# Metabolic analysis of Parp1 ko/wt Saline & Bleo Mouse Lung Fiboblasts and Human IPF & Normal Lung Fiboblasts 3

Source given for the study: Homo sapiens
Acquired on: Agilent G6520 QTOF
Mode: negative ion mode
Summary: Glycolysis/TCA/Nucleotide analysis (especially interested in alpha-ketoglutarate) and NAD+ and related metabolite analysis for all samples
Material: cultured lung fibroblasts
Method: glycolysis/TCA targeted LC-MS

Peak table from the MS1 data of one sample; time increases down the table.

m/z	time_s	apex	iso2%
132.936	1614	8.2e2	-
143.106	1614	6.7e2	-
263.047	1614	6.2e2	-
116.966	1615	7.9e2	-
1198.464	1615	6.3e2	-
866.008	1615	5.9e2	-
255.823	1616	6.3e2	-
305.021	1617	7.6e2	-
155.946	1618	1.4e3	-
310.901	1619	5.5e2	-
1034.986	1620	8.7e2	-
978.973	1620	8.4e2	-
1079.997	1620	8.2e2	-
332.917	1620	6.3e2	-
195.810	1622	7.3e2	-
755.984	1622	7.2e2	-
156.945	1623	1.0e3	-
285.046	1623	6.4e2	-
487.282	1624	1.4e3	-
959.978	1624	1.1e3	-
121.031	1625	6.4e2	-
503.270	1626	7.7e2	-
173.077	1626	6.1e2	-
661.369	1626	5.8e2	-
1031.013	1628	1.4e3	-
1120.234	1628	1.4e3	-
299.005	1628	6.5e2	-
940.019	1629	6.8e2	-
470.253	1629	6.1e2	-
186.971	1629	5.9e2	-
176.044	1630	1.3e3	-
197.807	1630	7.9e2	-
1063.016	1630	7.8e2	-
984.016	1631	8.9e2	-
525.662	1631	7.5e2	-
116.998	1631	6.2e2	-
279.231	1633	7.4e2	-
174.059	1633	5.6e2	-
433.294	1634	9.7e2	-
177.040	1634	7.4e2	-
